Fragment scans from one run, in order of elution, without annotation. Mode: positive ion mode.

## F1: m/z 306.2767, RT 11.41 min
mass:
91.050, 109.051, 192.194, 196.969, 212.238, 214.063, 224.241, 278.275, 283.837, 304.299, 306.279
int:
136, 120, 159, 172, 284, 203, 167, 334, 167, 1313, 9999

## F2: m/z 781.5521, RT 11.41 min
mass:
171.003, 184.073, 189.020, 279.158, 301.140, 302.143, 391.282, 392.284, 393.296, 394.296, 413.265, 414.269, 415.273, 777.571, 778.583
int:
354, 454, 204, 490, 1117, 312, 7914, 2160, 1512, 235, 9999, 2073, 403, 336, 405

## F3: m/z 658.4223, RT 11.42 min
mass:
113.095, 147.083, 177.092, 228.140, 246.146, 256.136, 267.122, 274.143, 292.154, 361.241, 375.155, 486.285, 511.324, 538.387, 571.335, 598.406, 603.378, 658.428
int:
896, 975, 1417, 1009, 1531, 1745, 975, 873, 873, 1009, 929, 1565, 1848, 1009, 998, 1700, 2663, 9999

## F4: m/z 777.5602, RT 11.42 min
mass:
119.087, 142.087, 171.005, 189.014, 223.133, 279.155, 298.060, 301.141, 302.145, 384.294, 385.294, 391.282, 392.287, 413.266, 414.268, 499.271, 775.539, 777.570
int:
221, 211, 322, 643, 201, 343, 204, 862, 339, 253, 218, 7880, 1401, 9999, 2553, 204, 221, 1454

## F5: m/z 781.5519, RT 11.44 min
mass:
184.077, 189.012, 279.156, 301.141, 313.282, 366.148, 391.282, 392.286, 393.290, 413.266, 414.270, 415.272, 777.557, 778.574, 778.662, 779.527, 779.603, 781.555
int:
488, 495, 1001, 1872, 338, 376, 9926, 2479, 663, 9999, 4641, 964, 395, 845, 276, 288, 382, 657

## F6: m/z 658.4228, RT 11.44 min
mass:
122.030, 228.134, 246.149, 274.143, 275.147, 292.153, 310.167, 327.200, 426.261, 427.254, 486.280, 487.280, 495.275, 511.316, 538.392, 571.344, 603.379, 658.427
int:
581, 770, 1627, 749, 709, 1736, 904, 601, 1067, 662, 1202, 695, 574, 1060, 695, 932, 2903, 9999

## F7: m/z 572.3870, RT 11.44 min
mass:
159.117, 202.123, 230.116, 248.127, 266.132, 288.119, 292.155, 348.144, 400.242, 460.266, 461.270, 512.374, 568.448, 569.431, 570.250, 570.429, 570.549, 572.391
int:
438, 716, 541, 1463, 820, 795, 485, 589, 716, 493, 509, 692, 469, 1130, 620, 565, 453, 9999

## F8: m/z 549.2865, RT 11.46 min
mass:
420.230, 433.202, 434.207, 434.246, 435.254, 436.257, 447.218, 448.221, 448.258, 461.234, 462.238, 517.258, 520.246, 521.291, 522.294, 534.262, 547.270, 549.289
int:
162, 692, 215, 625, 2033, 560, 1743, 525, 162, 649, 364, 265, 766, 2766, 1067, 203, 211, 9999

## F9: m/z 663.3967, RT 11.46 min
mass:
113.094, 134.069, 155.106, 177.087, 261.143, 311.161, 312.167, 391.223, 445.272, 511.315, 512.319, 571.340, 603.380, 604.383, 605.388, 659.419, 660.440, 663.401
int:
180, 154, 153, 503, 221, 255, 152, 159, 171, 594, 336, 463, 2023, 900, 195, 145, 314, 9999

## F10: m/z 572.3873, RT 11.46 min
mass:
133.100, 175.109, 199.092, 202.123, 220.134, 230.116, 248.128, 266.139, 267.141, 288.119, 348.136, 400.245, 460.267, 512.369, 569.412, 570.313, 570.424, 572.391
int:
482, 412, 374, 1534, 417, 533, 1039, 702, 730, 749, 473, 1531, 851, 1128, 388, 402, 384, 9999

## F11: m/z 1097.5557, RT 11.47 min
mass:
165.127, 317.243, 349.256, 547.271, 548.276, 549.285, 550.289, 550.400, 551.293, 552.302, 571.260, 1024.154
int:
266, 258, 241, 334, 1158, 9999, 6171, 207, 769, 224, 304, 275

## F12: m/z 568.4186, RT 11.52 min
mass:
133.105, 197.132, 202.122, 209.135, 220.132, 230.115, 248.129, 266.139, 267.142, 288.120, 378.261, 400.242, 460.267, 491.388, 512.370, 549.420, 566.413, 568.413
int:
2483, 2747, 8285, 2880, 2483, 2264, 9999, 9587, 2682, 2770, 2397, 7627, 3319, 2747, 3714, 2704, 5142, 2462

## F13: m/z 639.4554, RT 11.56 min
mass:
79.029, 155.104, 159.081, 169.115, 173.081, 223.143, 261.163, 317.205, 318.236, 359.215, 361.236, 362.237, 564.167, 636.338, 636.425, 637.300, 637.445, 639.460
int:
480, 746, 518, 464, 556, 464, 617, 533, 510, 518, 3518, 1827, 533, 929, 815, 503, 3413, 9999

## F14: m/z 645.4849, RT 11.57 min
mass:
121.026, 145.094, 263.125, 286.827, 310.307, 341.201, 391.210, 423.225, 535.287, 539.236, 549.488, 642.419, 642.464, 642.605, 643.286, 643.389, 643.442, 645.487
int:
382, 387, 300, 436, 327, 480, 469, 311, 322, 414, 316, 496, 458, 349, 9999, 398, 725, 3554

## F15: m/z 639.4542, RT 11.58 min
mass:
155.105, 156.109, 343.227, 361.234, 362.244, 423.283, 562.287, 563.292, 564.303, 635.317, 636.326, 636.412, 636.445, 637.328, 637.383, 637.443, 637.587, 639.459
int:
754, 410, 421, 2732, 479, 363, 1616, 634, 541, 522, 3955, 387, 394, 1750, 518, 1468, 491, 9999

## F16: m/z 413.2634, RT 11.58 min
mass:
95.083, 125.133, 134.102, 137.060, 145.103, 147.078, 147.118, 169.101, 171.118, 199.150, 269.192, 287.198, 301.139, 384.327, 409.082, 411.190, 411.324, 413.265
int:
648, 1060, 683, 660, 695, 1755, 778, 695, 931, 978, 695, 1072, 1189, 978, 742, 1213, 5371, 9999

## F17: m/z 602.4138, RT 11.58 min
mass:
173.098, 173.130, 207.142, 221.143, 285.233, 303.229, 304.236, 321.236, 322.258, 323.217, 357.260, 535.391, 574.422, 575.423, 576.437, 599.305, 599.416, 600.413
int:
900, 932, 900, 827, 743, 1759, 1299, 1601, 900, 1047, 743, 817, 9999, 4794, 1979, 900, 1382, 2230

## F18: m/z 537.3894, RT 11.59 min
mass:
262.167, 262.256, 406.210, 447.208, 495.348, 507.284, 534.492, 535.266, 535.388, 535.464, 537.394
int:
681, 1063, 531, 776, 776, 558, 1213, 2807, 1621, 640, 9999

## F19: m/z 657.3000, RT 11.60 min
mass:
171.132, 333.139, 376.234, 469.204, 470.208, 483.227, 539.242, 540.237, 542.212, 585.282, 586.284, 587.290, 612.269, 653.533, 654.378, 655.444, 655.500, 657.306
int:
70, 91, 61, 134, 69, 96, 349, 184, 76, 344, 133, 75, 61, 61, 87, 240, 103, 9999

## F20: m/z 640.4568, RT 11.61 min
mass:
361.235, 362.240, 461.229, 462.235, 463.238, 475.246, 562.286, 563.291, 564.296, 565.307, 566.311, 608.290, 636.325, 637.330, 638.330, 640.462
int:
739, 364, 325, 384, 238, 205, 614, 2164, 735, 826, 229, 205, 1493, 9999, 2624, 1156

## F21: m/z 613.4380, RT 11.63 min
mass:
107.085, 151.167, 158.104, 165.164, 169.102, 217.097, 236.180, 277.211, 333.200, 334.186, 341.205, 359.217, 391.267, 572.386, 575.609, 610.298, 611.427, 613.440
int:
727, 761, 1015, 796, 934, 692, 692, 669, 773, 680, 1177, 1983, 680, 934, 715, 1234, 4360, 9999

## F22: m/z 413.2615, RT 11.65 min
mass:
135.120, 175.111, 201.161, 287.193, 397.351, 399.324, 411.177, 411.259, 411.324, 413.267
int:
434, 413, 943, 614, 583, 1176, 540, 858, 1662, 9999

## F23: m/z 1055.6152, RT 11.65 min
mass:
360.236, 396.925, 657.303, 658.307, 659.312, 660.308
int:
230, 209, 9999, 5161, 1120, 597

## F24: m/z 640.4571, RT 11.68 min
mass:
95.087, 113.093, 155.107, 156.108, 361.235, 461.235, 462.232, 535.255, 562.289, 563.292, 564.297, 565.307, 636.322, 637.328, 637.443, 638.331, 638.448, 640.460
int:
455, 493, 3430, 441, 934, 560, 512, 632, 704, 2683, 895, 1159, 1987, 9999, 1671, 2854, 929, 2505

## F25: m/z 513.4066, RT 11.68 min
mass:
189.056, 239.207, 387.341, 407.001, 477.742, 511.249, 511.362, 511.444, 513.413
int:
539, 629, 470, 609, 589, 709, 3586, 380, 9999

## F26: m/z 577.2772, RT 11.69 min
mass:
406.214, 420.228, 421.237, 422.238, 461.198, 476.220, 477.222, 488.217, 489.225, 503.244, 504.248, 505.247, 521.256, 549.286, 550.289, 551.291, 564.271, 577.282
int:
475, 485, 1737, 582, 413, 1816, 534, 368, 494, 5995, 2030, 490, 605, 6039, 2619, 360, 361, 9999

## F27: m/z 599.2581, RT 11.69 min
mass:
119.084, 159.116, 161.096, 163.113, 169.100, 201.166, 275.200, 319.234, 321.240, 483.177, 498.200, 571.225, 595.507, 596.520, 597.405, 597.433, 597.513, 599.263
int:
522, 522, 401, 580, 454, 406, 517, 396, 734, 818, 396, 538, 543, 638, 528, 433, 491, 9999

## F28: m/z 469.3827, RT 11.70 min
mass:
132.030, 177.126, 185.133, 422.386, 425.343, 425.470, 426.351, 467.338, 467.783, 469.386
int:
514, 384, 677, 465, 457, 498, 335, 963, 465, 9999

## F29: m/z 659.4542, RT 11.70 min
mass:
177.084, 223.147, 269.158, 302.205, 317.201, 353.212, 404.237, 443.322, 487.315, 511.315, 600.465, 603.378, 656.411, 656.525, 657.302, 657.445, 657.517, 659.461
int:
1847, 1997, 1365, 1330, 1048, 1448, 1115, 1182, 1231, 1764, 1148, 3244, 1531, 1065, 2230, 2412, 1681, 9999

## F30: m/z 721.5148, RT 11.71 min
mass:
146.116, 165.133, 230.101, 301.211, 313.272, 538.296, 551.323, 551.504, 577.277, 633.479, 663.502, 682.128, 685.423, 717.448, 718.453, 719.364, 719.455, 721.520
int:
1094, 801, 586, 537, 957, 508, 420, 410, 654, 391, 1006, 596, 430, 576, 967, 820, 1308, 9999

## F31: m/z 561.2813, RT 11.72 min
mass:
473.200, 474.238, 475.206, 476.222, 477.225, 487.253, 489.224, 503.214, 504.249, 505.255, 515.241, 516.248, 517.256, 532.245, 533.255, 534.255, 559.375, 561.285
int:
422, 343, 389, 552, 473, 700, 521, 415, 1341, 818, 718, 623, 389, 2256, 2195, 352, 406, 9999

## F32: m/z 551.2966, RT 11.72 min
mass:
407.222, 421.238, 435.219, 436.219, 449.233, 450.240, 451.249, 477.259, 495.274, 507.281, 521.277, 522.301, 523.304, 524.311, 525.312, 549.286, 549.360, 551.301
int:
506, 615, 624, 853, 901, 716, 466, 1389, 787, 435, 440, 1016, 3747, 1113, 435, 479, 567, 9999

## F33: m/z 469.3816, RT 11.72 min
mass:
201.186, 449.416, 467.333, 467.439, 469.386
int:
519, 372, 2944, 449, 9999

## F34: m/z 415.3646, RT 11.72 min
mass:
119.085, 138.128, 166.154, 180.182, 219.168, 377.780, 387.374, 388.376, 389.373, 412.338, 413.265, 413.324, 415.369
int:
369, 729, 609, 397, 618, 443, 5986, 3855, 590, 397, 1273, 397, 9999

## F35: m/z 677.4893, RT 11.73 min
mass:
147.080, 185.136, 195.103, 279.087, 280.093, 311.865, 352.311, 428.240, 505.272, 533.258, 561.330, 565.281, 618.391, 636.403, 674.465, 675.468, 675.531, 677.496
int:
304, 320, 265, 497, 365, 381, 265, 359, 403, 337, 348, 381, 271, 287, 823, 707, 359, 9999

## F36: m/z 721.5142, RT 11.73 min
mass:
142.165, 221.193, 309.133, 313.269, 437.264, 486.354, 553.325, 663.481, 718.460, 718.480, 718.572, 719.347, 719.471, 719.497, 719.629, 721.522
int:
571, 685, 439, 790, 377, 342, 509, 395, 465, 430, 342, 536, 799, 676, 421, 9999

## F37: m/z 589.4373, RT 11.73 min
mass:
133.098, 137.057, 149.135, 156.093, 189.119, 193.086, 197.134, 243.120, 306.316, 460.230, 461.225, 463.309, 556.394, 561.287, 586.404, 587.422, 587.547, 589.441
int:
453, 807, 915, 620, 394, 640, 492, 433, 571, 620, 1014, 521, 630, 1004, 1841, 954, 561, 9999

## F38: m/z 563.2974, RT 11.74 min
mass:
434.246, 435.254, 436.257, 447.217, 461.233, 476.218, 504.251, 505.259, 507.278, 532.246, 533.252, 534.258, 535.273, 535.303, 536.278, 536.306, 561.286, 563.303
int:
363, 867, 394, 682, 420, 475, 494, 328, 312, 1071, 715, 498, 983, 1058, 496, 383, 3401, 9999

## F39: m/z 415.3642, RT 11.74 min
mass:
152.144, 166.163, 387.373, 388.373, 389.368, 413.272, 415.368
int:
932, 631, 9867, 2866, 631, 1243, 9999

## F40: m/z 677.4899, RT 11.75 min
mass:
109.098, 147.157, 189.082, 199.093, 215.078, 219.071, 233.084, 237.071, 239.095, 279.088, 282.282, 292.149, 391.287, 505.274, 622.215, 675.456, 675.539, 677.496
int:
357, 363, 285, 466, 339, 333, 654, 406, 1011, 345, 279, 357, 424, 448, 285, 745, 327, 9999

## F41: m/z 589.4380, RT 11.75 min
mass:
109.098, 155.093, 265.276, 269.301, 284.158, 361.237, 421.324, 461.227, 479.255, 503.247, 534.250, 549.294, 561.279, 562.284, 565.311, 586.285, 587.430, 589.443
int:
890, 429, 365, 372, 1070, 493, 378, 551, 423, 423, 365, 384, 1256, 397, 467, 628, 1282, 9999

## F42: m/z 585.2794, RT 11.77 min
mass:
115.990, 121.071, 127.113, 133.101, 185.127, 201.124, 249.223, 254.085, 257.198, 284.165, 301.123, 301.303, 445.296, 463.294, 548.418, 565.399, 583.413, 585.283
int:
413, 601, 471, 355, 439, 394, 368, 381, 388, 394, 375, 452, 497, 400, 394, 523, 723, 9999

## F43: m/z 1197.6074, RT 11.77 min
mass:
561.283, 562.291, 563.302, 564.305, 565.308, 635.323, 636.324, 637.326
int:
343, 296, 9999, 5165, 1016, 6191, 3415, 701

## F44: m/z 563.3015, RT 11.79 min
mass:
433.203, 434.207, 434.246, 435.256, 436.258, 447.220, 448.223, 461.235, 462.240, 489.265, 507.276, 508.279, 517.261, 534.263, 535.294, 536.284, 536.305, 563.306
int:
1388, 455, 1086, 3967, 1139, 3867, 1210, 1564, 779, 406, 1472, 438, 988, 1451, 4877, 1344, 1887, 9999

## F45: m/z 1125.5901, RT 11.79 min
mass:
562.294, 563.307, 564.085, 564.308, 565.309, 566.311
int:
320, 9999, 466, 9779, 2300, 334

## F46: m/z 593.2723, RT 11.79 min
mass:
420.230, 421.235, 460.222, 477.225, 488.222, 492.213, 503.245, 504.248, 505.249, 522.257, 549.283, 550.287, 561.282, 562.284, 565.278, 566.286, 590.444, 593.278
int:
928, 721, 374, 360, 409, 352, 6479, 2873, 554, 363, 1880, 1038, 645, 352, 591, 384, 909, 9999

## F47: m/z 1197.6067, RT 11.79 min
mass:
562.296, 563.303, 564.305, 565.309, 635.323, 636.326, 637.329
int:
256, 9999, 3764, 768, 6801, 3108, 1055

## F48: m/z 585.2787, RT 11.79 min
mass:
95.097, 107.087, 135.095, 165.097, 165.129, 187.144, 211.152, 215.150, 227.205, 284.159, 316.215, 441.323, 564.445, 565.410, 566.415, 583.396, 583.471, 585.282
int:
749, 784, 553, 772, 576, 772, 1037, 668, 680, 956, 587, 2223, 702, 806, 910, 1014, 1048, 9999

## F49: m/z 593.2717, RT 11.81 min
mass:
420.230, 421.239, 461.237, 475.251, 488.220, 503.246, 504.249, 505.242, 521.294, 522.294, 549.286, 550.289, 565.283, 566.285, 589.446, 590.446, 591.447, 593.277
int:
884, 710, 370, 323, 384, 9999, 3056, 747, 516, 358, 2252, 1147, 951, 311, 285, 597, 374, 8954

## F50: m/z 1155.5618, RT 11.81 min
mass:
563.303, 564.306, 565.307
int:
9999, 3559, 1005

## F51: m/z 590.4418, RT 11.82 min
mass:
177.086, 406.218, 420.229, 421.236, 475.246, 488.214, 491.198, 492.216, 503.245, 504.247, 505.229, 521.244, 521.293, 537.258, 549.285, 550.291, 565.279, 590.445
int:
543, 363, 972, 635, 530, 589, 458, 455, 9999, 3435, 386, 566, 452, 360, 3706, 832, 452, 2491

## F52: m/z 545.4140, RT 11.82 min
mass:
112.045, 142.060, 158.089, 200.133, 293.143, 524.363, 539.315, 542.385, 543.357, 543.395, 545.414
int:
724, 521, 762, 775, 928, 737, 788, 622, 1131, 749, 9999

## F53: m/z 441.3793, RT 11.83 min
mass:
108.849, 159.116, 207.172, 413.389, 414.392, 415.387, 439.340, 441.383
int:
681, 890, 549, 4460, 1714, 472, 417, 9999

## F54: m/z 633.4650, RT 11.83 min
mass:
167.089, 171.059, 243.118, 323.255, 357.247, 358.248, 460.222, 461.232, 533.249, 533.286, 561.285, 562.289, 563.292, 563.328, 564.304, 589.280, 631.437, 633.470
int:
288, 222, 208, 244, 299, 249, 329, 460, 203, 222, 2629, 705, 568, 458, 378, 299, 433, 9999

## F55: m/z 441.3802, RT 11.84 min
mass:
105.068, 107.085, 108.045, 135.131, 283.988, 385.307, 413.389, 414.394, 439.221, 439.403, 441.385
int:
463, 345, 522, 480, 514, 884, 4211, 1719, 438, 649, 9999

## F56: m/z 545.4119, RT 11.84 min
mass:
165.090, 195.117, 199.093, 260.941, 293.133, 321.249, 333.173, 419.276, 420.292, 542.337, 543.363, 545.417
int:
419, 338, 911, 419, 316, 448, 353, 654, 287, 500, 2395, 9999

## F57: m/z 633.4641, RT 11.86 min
mass:
142.058, 147.116, 199.101, 200.098, 262.246, 357.238, 381.195, 477.298, 506.260, 507.334, 535.265, 547.364, 561.286, 562.290, 563.302, 612.235, 631.449, 633.469
int:
172, 146, 154, 178, 232, 466, 160, 146, 172, 156, 152, 176, 824, 322, 218, 152, 346, 9999

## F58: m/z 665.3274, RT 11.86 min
mass:
146.118, 459.215, 460.217, 473.234, 485.231, 486.206, 503.250, 531.231, 549.281, 559.269, 560.274, 579.288, 587.265, 588.266, 619.290, 620.295, 663.462, 665.329
int:
905, 951, 928, 1021, 986, 1183, 1044, 1322, 1265, 5102, 2401, 1044, 1531, 1067, 2644, 1230, 1659, 9999

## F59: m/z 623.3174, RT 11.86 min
mass:
203.180, 311.291, 407.219, 421.243, 476.220, 477.222, 490.238, 503.247, 521.347, 549.284, 550.281, 577.281, 578.287, 579.327, 621.330, 621.445, 621.540, 623.322
int:
494, 383, 504, 474, 837, 489, 373, 918, 388, 2932, 1080, 1887, 1055, 918, 394, 873, 394, 9999

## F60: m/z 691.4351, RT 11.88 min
mass:
205.085, 206.086, 223.093, 233.081, 251.090, 252.094, 269.101, 496.182, 519.292, 520.298, 576.364, 579.309, 607.304, 631.415, 632.449, 688.472, 689.491, 691.438
int:
1932, 615, 940, 490, 3640, 567, 738, 449, 567, 963, 390, 532, 408, 1200, 502, 1431, 1011, 9999

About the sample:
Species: Cyanobacteria
Acquired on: maXis
Preparation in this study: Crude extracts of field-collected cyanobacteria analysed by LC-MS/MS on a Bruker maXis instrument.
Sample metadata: material: field-collected marine cyanobacteria crude extract; method: maXis LC-MS/MS
Study: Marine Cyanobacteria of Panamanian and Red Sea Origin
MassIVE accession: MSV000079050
